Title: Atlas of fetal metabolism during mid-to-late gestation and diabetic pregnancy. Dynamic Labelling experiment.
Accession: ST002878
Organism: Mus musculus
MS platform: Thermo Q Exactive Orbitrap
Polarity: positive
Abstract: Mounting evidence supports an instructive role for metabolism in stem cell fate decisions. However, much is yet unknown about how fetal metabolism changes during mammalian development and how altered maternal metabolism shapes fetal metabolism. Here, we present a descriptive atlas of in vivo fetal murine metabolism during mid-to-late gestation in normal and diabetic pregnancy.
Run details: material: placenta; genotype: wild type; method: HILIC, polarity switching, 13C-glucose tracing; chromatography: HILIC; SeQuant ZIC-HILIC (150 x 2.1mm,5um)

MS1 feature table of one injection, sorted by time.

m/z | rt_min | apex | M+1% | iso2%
170.1173 | 23.09 | 4.7e4 | - | -
197.1281 | 23.09 | 4.6e4 | - | -
119.0856 | 23.09 | 3.9e4 | - | -
168.1381 | 23.09 | 3.9e4 | - | -
214.1795 | 23.09 | 3.7e4 | - | -
272.2577 | 23.09 | 3.6e4 | - | -
154.1224 | 23.09 | 3.2e4 | - | -
142.1225 | 23.09 | 3.0e4 | - | -
224.2002 | 23.09 | 3.0e4 | - | -
197.1533 | 23.09 | 2.9e4 | - | -
198.1848 | 23.09 | 2.8e4 | - | -
226.1796 | 23.09 | 2.6e4 | - | -
336.3249 | 23.09 | 2.5e4 | - | -
190.0497 | 23.09 | 2.5e4 | - | -
194.1537 | 23.09 | 2.4e4 | - | -
209.1646 | 23.09 | 2.2e4 | - | -
142.1589 | 23.09 | 2.2e4 | - | -
156.1381 | 23.09 | 2.1e4 | - | -
256.2266 | 23.09 | 2.1e4 | - | -
188.1278 | 23.09 | 2.0e4 | - | -
147.0802 | 23.09 | 2.0e4 | - | -
304.8985 | 23.09 | 1.9e4 | - | -
208.1694 | 23.09 | 1.9e4 | - | -
173.1646 | 23.09 | 1.8e4 | - | -
254.1744 | 23.09 | 1.7e4 | - | -
186.1486 | 23.09 | 1.7e4 | - | -
133.1011 | 23.09 | 1.7e4 | - | -
275.1748 | 23.09 | 1.6e4 | - | -
236.1641 | 23.09 | 1.6e4 | - | -
184.1694 | 23.09 | 1.5e4 | - | -
152.1068 | 23.09 | 1.5e4 | - | -
269.1854 | 23.09 | 1.4e4 | - | -
140.1068 | 23.09 | 1.4e4 | - | -
98.0604 | 23.09 | 1.3e4 | - | -
213.1593 | 23.09 | 1.3e4 | - | -
170.1536 | 23.09 | 1.2e4 | - | -
165.1271 | 23.09 | 1.2e4 | - | -
105.0701 | 23.09 | 1.2e4 | - | -
235.1689 | 23.09 | 1.1e4 | - | -
181.1219 | 23.09 | 1.1e4 | - | -
112.0761 | 23.09 | 1.0e4 | - | -
124.0393 | 23.09 | 9.2e3 | - | -
181.1584 | 23.09 | 8.7e3 | - | -
163.1479 | 23.09 | 8.0e3 | - | -
149.0959 | 23.09 | 7.6e3 | - | -
113.0962 | 23.09 | 7.4e3 | - | -
196.1330 | 23.09 | 7.4e3 | - | -
171.1012 | 23.09 | 7.3e3 | - | -
438.8832 | 23.09 | 7.1e3 | - | -
268.1033 | 23.09 | 6.5e3 | - | -
157.1221 | 23.09 | 6.3e3 | - | -
237.1955 | 23.15 | 9.4e4 | - | -
95.0859 | 23.15 | 8.3e4 | - | -
200.2006 | 23.15 | 7.8e4 | - | -
247.1798 | 23.15 | 7.3e4 | - | -
210.1850 | 23.15 | 7.2e4 | - | -
172.1692 | 23.15 | 7.2e4 | - | -
228.2316 | 23.15 | 6.8e4 | - | -
194.1174 | 23.15 | 5.4e4 | - | -
310.3094 | 23.15 | 4.8e4 | - | -
186.1850 | 23.15 | 3.7e4 | - | -
144.1381 | 23.15 | 3.1e4 | - | -
222.1848 | 23.15 | 3.0e4 | - | -
125.0709 | 23.15 | 2.8e4 | - | -
249.1955 | 23.15 | 2.8e4 | - | -
220.1691 | 23.15 | 2.8e4 | - | -
284.2940 | 23.15 | 2.7e4 | - | -
225.1957 | 23.15 | 2.1e4 | - | -
180.1015 | 23.15 | 2.1e4 | - | -
166.1224 | 23.15 | 2.0e4 | - | -
227.2111 | 23.15 | 1.8e4 | - | -
169.1332 | 23.15 | 1.8e4 | - | -
396.9150 | 23.15 | 1.8e4 | - | -
280.1690 | 23.15 | 1.7e4 | - | -
178.1224 | 23.15 | 1.6e4 | - | -
151.0863 | 23.15 | 1.4e4 | - | -
366.3716 | 23.15 | 1.3e4 | - | -
191.1790 | 23.15 | 1.1e4 | - | -
138.0911 | 23.15 | 7.1e3 | - | -
295.0696 | 23.20 | 9.3e4 | 21 | -
122.0964 | 23.20 | 7.1e4 | - | -
113.1092 | 23.20 | 1.7e4 | - | -
136.1119 | 23.20 | 8.9e3 | - | -
125.1073 | 23.26 | 5.9e4 | - | -
112.1081 | 23.26 | 2.7e4 | - | -
181.1696 | 23.26 | 2.7e4 | - | -
121.9661 | 23.26 | 2.6e4 | - | -
123.9643 | 23.26 | 1.1e4 | - | -
153.1383 | 23.26 | 8.8e3 | - | -
274.2732 | 23.31 | 4.6e4 | - | -
369.3827 | 23.31 | 1.5e4 | - | -
198.0911 | 23.31 | 1.2e4 | - | -
685.4331 | 23.31 | 1.2e4 | 53 | -
158.0962 | 23.31 | 1.1e4 | - | -
205.1331 | 23.31 | 8.8e3 | - | -
195.1126 | 23.31 | 6.0e3 | - | -
833.5560 | 23.31 | 5.2e3 | - | -
246.2421 | 23.36 | 9.1e4 | 14 | -
218.2109 | 23.36 | 3.9e4 | - | -
313.3204 | 23.36 | 2.1e4 | - | -
341.3514 | 23.36 | 1.7e4 | - | -
285.2892 | 23.36 | 1.0e4 | - | -
73.7163 | 23.36 | 8.4e3 | - | -
766.5143 | 23.36 | 8.3e3 | - | -
662.4984 | 23.36 | 6.3e3 | - | -
144.0806 | 23.36 | 6.2e3 | - | -
295.9718 | 23.36 | 5.5e3 | - | -
395.9186 | 23.36 | 3.9e3 | - | -
130.0650 | 23.36 | 3.8e3 | - | -
212.1272 | 23.36 | 3.3e3 | - | -
145.0758 | 23.42 | 1.5e4 | - | -
391.9595 | 23.42 | 1.4e4 | - | -
138.0660 | 23.42 | 6.5e3 | - | -
708.5091 | 23.42 | 5.7e3 | - | -
115.9641 | 23.42 | 4.2e3 | - | -
113.0904 | 23.42 | 3.6e3 | - | -
284.1958 | 23.42 | 2.9e3 | - | -
148.0602 | 23.47 | 4.6e3 | - | -
390.9630 | 23.47 | 4.0e3 | - | -
178.9858 | 23.47 | 3.6e3 | - | -
512.5024 | 23.47 | 3.4e3 | - | -
154.0529 | 23.53 | 7.1e3 | - | -
193.0017 | 23.53 | 6.8e3 | - | -
596.8758 | 23.53 | 4.3e3 | - | -
207.0173 | 23.53 | 3.1e3 | - | -
469.9361 | 23.53 | 2.7e3 | - | -
159.0762 | 23.53 | 2.5e3 | - | -
279.1002 | 23.53 | 2.4e3 | - | -
647.4568 | 23.58 | 9.2e3 | 47 | -
513.9437 | 23.58 | 5.2e3 | - | -
538.0103 | 23.58 | 2.5e3 | - | -
313.2840 | 23.64 | 1.1e4 | - | -
207.1853 | 23.64 | 8.3e3 | - | -
387.1607 | 23.64 | 4.9e3 | - | -
540.5331 | 23.64 | 3.6e3 | - | -
423.1816 | 23.70 | 2.8e3 | - | -
197.1168 | 23.70 | 2.6e3 | - | -
258.2786 | 23.75 | 2.9e3 | - | -
204.1227 | 23.75 | 2.9e3 | - | -
163.1155 | 23.75 | 2.5e3 | - | -
495.9329 | 23.81 | 4.2e3 | - | -
179.1063 | 23.81 | 2.7e3 | - | -
174.1486 | 23.81 | 2.6e3 | - | -
120.0808 | 23.81 | 2.5e3 | - | -
327.3359 | 23.86 | 3.4e3 | - | -
494.9365 | 23.86 | 2.4e3 | - | -
181.1584 | 23.86 | 2.1e3 | - | -
413.0120 | 23.92 | 3.5e4 | 23 | 68
446.9994 | 23.92 | 7.4e3 | - | -
448.9997 | 23.92 | 5.5e3 | - | -
277.1790 | 23.92 | 2.5e3 | - | -
200.1835 | 23.92 | 2.3e3 | - | -
242.2834 | 23.97 | 2.8e3 | - | -
213.1843 | 24.03 | 3.0e3 | - | -
165.9907 | 24.03 | 3.0e3 | - | -
196.1694 | 24.03 | 2.7e3 | - | -
139.0863 | 24.03 | 2.4e3 | - | -
163.1478 | 24.03 | 2.3e3 | - | -
141.1271 | 24.03 | 2.0e3 | - | -
371.3141 | 24.03 | 2.0e3 | - | -
417.9560 | 24.08 | 2.7e3 | - | -
191.1274 | 24.08 | 2.4e3 | - | -
153.0656 | 24.08 | 2.2e3 | - | -
112.1082 | 24.14 | 3.0e4 | - | -
244.1902 | 24.14 | 3.0e3 | - | -
141.1384 | 24.14 | 3.0e3 | - | -
174.1202 | 24.14 | 2.1e3 | - | -
355.3671 | 24.20 | 4.3e3 | - | -
282.2055 | 24.20 | 3.6e3 | - | -
421.1719 | 24.20 | 2.8e3 | - | -
249.1844 | 24.20 | 2.7e3 | - | -
187.0962 | 24.25 | 3.1e3 | - | -
272.2575 | 24.25 | 2.4e3 | - | -
168.1016 | 24.31 | 2.6e3 | - | -
95.0858 | 24.36 | 8.3e4 | - | -
112.1082 | 24.36 | 3.6e4 | - | -
209.1282 | 24.36 | 3.2e3 | - | -
182.0479 | 24.36 | 2.6e3 | - | -
270.1328 | 24.36 | 2.5e3 | - | -
277.1790 | 24.36 | 2.2e3 | - | -
308.1847 | 24.36 | 2.1e3 | - | -
461.9455 | 24.42 | 2.1e3 | - | -
100.0760 | 24.47 | 4.3e4 | - | -
112.0999 | 24.47 | 4.6e3 | - | -
212.1274 | 24.47 | 2.9e3 | - | -
152.0704 | 24.47 | 2.4e3 | - | -
392.2863 | 24.53 | 2.6e3 | - | -
336.3251 | 24.53 | 2.4e3 | - | -
126.0219 | 24.59 | 3.9e3 | - | -
149.1323 | 24.59 | 2.9e3 | - | -
143.0701 | 24.59 | 2.7e3 | - | -
253.2156 | 24.59 | 2.5e3 | - | -
150.0911 | 24.59 | 2.4e3 | - | -
183.1740 | 24.59 | 1.6e3 | - | -
95.0858 | 24.64 | 8.8e4 | - | -
109.1014 | 24.64 | 4.7e4 | - | -
262.1235 | 24.64 | 2.6e3 | - | -
270.2784 | 24.64 | 2.2e3 | - | -
130.0650 | 24.64 | 2.2e3 | - | -
100.0760 | 24.70 | 4.4e4 | - | -
253.1538 | 24.70 | 2.3e3 | - | -
72.0449 | 24.75 | 2.7e3 | - | -
122.0811 | 24.75 | 2.6e3 | - | -
394.0448 | 24.75 | 2.6e3 | - | -
139.0863 | 24.75 | 2.5e3 | - | -
315.2995 | 24.75 | 2.4e3 | - | -
112.1212 | 24.81 | 4.1e3 | - | -
197.1168 | 24.81 | 2.9e3 | - | -
87.0445 | 24.81 | 2.5e3 | - | -
299.1594 | 24.86 | 2.5e3 | - | -
371.3144 | 24.86 | 2.3e3 | - | -
181.0855 | 24.86 | 2.1e3 | - | -
169.0720 | 24.86 | 2.1e3 | - | -
299.3049 | 24.92 | 3.4e3 | - | -
101.0712 | 24.92 | 2.7e3 | - | -
176.1067 | 24.92 | 2.7e3 | - | -
452.3201 | 24.92 | 2.5e3 | - | -
280.1615 | 24.92 | 2.1e3 | - | -
126.1106 | 24.92 | 1.9e3 | - | -
128.0817 | 24.98 | 2.6e3 | - | -
179.1063 | 24.98 | 2.6e3 | - | -
222.1121 | 24.98 | 2.2e3 | - | -
112.1081 | 25.03 | 4.3e4 | - | -
218.1019 | 25.03 | 2.7e3 | - | -
108.0447 | 25.03 | 2.5e3 | - | -
318.1537 | 25.03 | 2.5e3 | - | -
210.9622 | 25.03 | 2.3e3 | - | -
177.0907 | 25.03 | 2.1e3 | - | -
112.0992 | 25.09 | 6.1e3 | - | -
167.1428 | 25.09 | 2.7e3 | - | -
394.1879 | 25.09 | 2.4e3 | - | -
328.2010 | 25.09 | 2.4e3 | - | -
294.1327 | 25.09 | 2.4e3 | - | -
193.1221 | 25.15 | 2.2e3 | - | -
271.2258 | 25.15 | 2.1e3 | - | -
96.0808 | 25.20 | 3.2e3 | - | -
272.2576 | 25.20 | 2.4e3 | - | -
230.2473 | 25.25 | 2.7e4 | 17 | -
304.2990 | 25.25 | 4.3e3 | - | -
295.1644 | 25.25 | 2.7e3 | - | -
200.1836 | 25.25 | 2.3e3 | - | -
327.0771 | 25.25 | 2.3e3 | - | -
622.8733 | 25.25 | 2.1e3 | - | -
136.0213 | 25.31 | 3.7e4 | - | -
275.2572 | 25.31 | 2.5e3 | - | -
255.2311 | 25.31 | 2.4e3 | - | -
212.1030 | 25.37 | 7.7e3 | - | -
212.1083 | 25.37 | 4.3e3 | - | -
225.1843 | 25.37 | 3.3e3 | - | -
283.1740 | 25.37 | 2.9e3 | - | -
192.1379 | 25.37 | 2.8e3 | - | -
212.1276 | 25.37 | 2.5e3 | - | -
438.3774 | 25.42 | 3.2e3 | - | -
120.0809 | 25.42 | 2.5e3 | - | -
253.2155 | 25.42 | 2.4e3 | - | -
246.2420 | 25.42 | 2.3e3 | - | -
98.0715 | 25.48 | 2.8e3 | - | -
148.0602 | 25.48 | 2.1e3 | - | -
212.1055 | 25.54 | 1.1e4 | - | -
195.1126 | 25.54 | 2.8e3 | - | -
246.1330 | 25.54 | 2.4e3 | - | -
97.0400 | 25.54 | 2.3e3 | - | -
87.0445 | 25.54 | 2.2e3 | - | -
95.0607 | 25.59 | 5.0e4 | - | -
90.0917 | 25.59 | 4.0e4 | - | -
308.1959 | 25.59 | 3.4e3 | - | -
482.4037 | 25.59 | 3.1e3 | - | -
224.0913 | 25.59 | 2.9e3 | - | -
258.1526 | 25.59 | 2.0e3 | - | -
130.0651 | 25.59 | 1.9e3 | - | -
113.0904 | 25.59 | 1.9e3 | - | -
231.1335 | 25.59 | 1.9e3 | - | -
223.1686 | 25.65 | 3.1e3 | - | -
112.1211 | 25.65 | 3.0e3 | - | -
188.1280 | 25.65 | 2.8e3 | - | -
159.0762 | 25.65 | 2.5e3 | - | -
392.2862 | 25.65 | 2.5e3 | - | -
139.0863 | 25.65 | 2.5e3 | - | -
112.0950 | 25.70 | 3.1e3 | - | -
409.2129 | 25.70 | 2.5e3 | - | -
202.2161 | 25.76 | 1.7e4 | - | -
112.1249 | 25.82 | 4.8e3 | - | -
130.0320 | 25.82 | 3.1e3 | - | -
148.1117 | 25.82 | 2.6e3 | - | -
112.1082 | 25.87 | 4.2e4 | - | -
394.1877 | 25.87 | 2.6e3 | - | -
191.1275 | 25.87 | 2.2e3 | - | -
136.0213 | 25.92 | 4.4e4 | - | -
90.0917 | 25.92 | 4.1e4 | - | -
537.1642 | 25.92 | 3.1e3 | - | -
72.0449 | 25.92 | 2.9e3 | - | -
150.1122 | 25.92 | 2.6e3 | - | -
143.0700 | 25.92 | 2.0e3 | - | -
100.0760 | 25.98 | 4.5e4 | - | -
144.9819 | 25.98 | 4.3e4 | - | -
222.1482 | 25.98 | 2.8e3 | - | -
163.0387 | 25.98 | 2.7e3 | - | -
421.1983 | 25.98 | 2.5e3 | - | -
271.2258 | 25.98 | 2.3e3 | - | -
214.2525 | 26.04 | 2.9e3 | - | -
278.2015 | 26.04 | 2.5e3 | - | -
95.0607 | 26.09 | 5.4e4 | - | -
212.0863 | 26.09 | 1.3e4 | - | -
131.0814 | 26.09 | 2.8e3 | - | -
222.1121 | 26.09 | 2.6e3 | - | -
90.0917 | 26.15 | 4.4e4 | - | -
112.1085 | 26.15 | 3.6e4 | - | -
429.0585 | 26.15 | 2.6e4 | 30 | 73
121.0283 | 26.15 | 3.1e3 | - | -
130.0650 | 26.15 | 2.3e3 | - | -
144.9818 | 26.21 | 4.1e4 | - | -
328.2010 | 26.21 | 3.3e3 | - | -
422.1830 | 26.21 | 3.1e3 | - | -
187.0961 | 26.26 | 2.9e3 | - | -
318.1535 | 26.26 | 2.4e3 | - | -
109.1014 | 26.32 | 4.0e4 | - | -
158.1900 | 26.32 | 5.9e3 | - | -
262.1235 | 26.32 | 2.7e3 | - | -
295.1642 | 26.32 | 2.6e3 | - | -
104.0708 | 26.38 | 8.5e4 | - | -
174.1850 | 26.38 | 4.5e3 | - | -
129.1273 | 26.38 | 3.2e3 | - | -
112.1292 | 26.38 | 3.0e3 | - | -
284.1677 | 26.38 | 2.9e3 | - | -
277.1790 | 26.38 | 2.7e3 | - | -
214.1069 | 26.38 | 2.3e3 | - | -
207.1739 | 26.38 | 1.9e3 | - | -
186.2213 | 26.43 | 7.2e4 | 13 | -
198.1485 | 26.43 | 3.6e3 | - | -
158.0961 | 26.43 | 2.9e3 | - | -
182.0478 | 26.43 | 2.4e3 | - | -
385.2228 | 26.43 | 2.0e3 | - | -
526.4289 | 26.43 | 2.0e3 | - | -
165.1271 | 26.48 | 2.6e3 | - | -
95.0858 | 26.54 | 9.1e4 | - | -
95.0607 | 26.54 | 5.5e4 | - | -
171.1200 | 26.54 | 3.9e3 | - | -
210.9621 | 26.54 | 3.2e3 | - | -
150.1123 | 26.54 | 2.7e3 | - | -
87.0445 | 26.54 | 2.3e3 | - | -
100.0760 | 26.59 | 4.2e4 | - | -
112.0761 | 26.59 | 9.9e3 | - | -
98.0715 | 26.59 | 2.7e3 | - | -
167.1428 | 26.59 | 2.6e3 | - | -
139.0863 | 26.59 | 2.6e3 | - | -
121.0648 | 26.59 | 2.4e3 | - | -
128.1433 | 26.59 | 2.2e3 | - | -
237.1842 | 26.59 | 2.0e3 | - | -
159.0761 | 26.59 | 2.0e3 | - | -
253.2155 | 26.65 | 2.9e3 | - | -
134.0711 | 26.65 | 2.8e3 | - | -
181.0856 | 26.65 | 2.8e3 | - | -
229.1066 | 26.65 | 2.1e3 | - | -
112.1086 | 26.71 | 4.1e4 | - | -
438.3776 | 26.71 | 2.5e3 | - | -
97.1015 | 26.71 | 2.1e3 | - | -
331.0011 | 26.76 | 2.7e3 | - | -
289.1384 | 26.76 | 2.6e3 | - | -
106.0652 | 26.76 | 2.6e3 | - | -
177.0906 | 26.76 | 2.0e3 | - | -
104.0708 | 26.87 | 9.3e4 | - | -
445.1184 | 26.87 | 3.1e3 | - | -
174.1122 | 26.93 | 2.0e3 | - | -
334.1108 | 26.99 | 3.1e3 | - | -
252.9966 | 26.99 | 3.0e3 | - | -
230.2472 | 26.99 | 2.7e3 | - | -
149.0959 | 27.04 | 3.4e3 | - | -
254.1742 | 27.04 | 2.4e3 | - | -
96.0448 | 27.04 | 2.2e3 | - | -
90.0917 | 27.10 | 5.3e4 | - | -
212.0843 | 27.10 | 1.4e4 | - | -
171.1016 | 27.10 | 3.1e3 | - | -
113.0904 | 27.10 | 2.4e3 | - | -
120.0555 | 27.10 | 2.3e3 | - | -
231.1334 | 27.15 | 2.8e3 | - | -
272.2575 | 27.15 | 2.6e3 | - | -
166.1072 | 27.15 | 2.3e3 | - | -
95.0859 | 27.21 | 9.5e4 | - | -
126.0661 | 27.21 | 2.5e3 | - | -
223.1685 | 27.21 | 2.2e3 | - | -
130.1639 | 27.27 | 5.4e3 | - | -
275.2571 | 27.27 | 2.3e3 | - | -
149.1322 | 27.32 | 3.0e3 | - | -
97.0400 | 27.32 | 2.7e3 | - | -
153.0656 | 27.32 | 2.2e3 | - | -
237.1843 | 27.32 | 1.9e3 | - | -
112.1083 | 27.38 | 4.4e4 | - | -
159.1570 | 27.38 | 2.7e3 | - | -
155.1176 | 27.38 | 2.4e3 | - | -
460.0338 | 27.38 | 2.3e3 | - | -
146.0809 | 27.43 | 3.1e3 | - | -
148.1118 | 27.43 | 2.8e3 | - | -
299.2573 | 27.43 | 2.4e3 | - | -
328.2011 | 27.43 | 2.2e3 | - | -
87.0445 | 27.43 | 2.0e3 | - | -
209.1282 | 27.49 | 3.9e3 | - | -
181.0856 | 27.49 | 2.1e3 | - | -
260.9058 | 27.55 | 2.8e3 | - | -
537.1643 | 27.55 | 2.4e3 | - | -
112.0951 | 27.71 | 3.4e3 | - | -
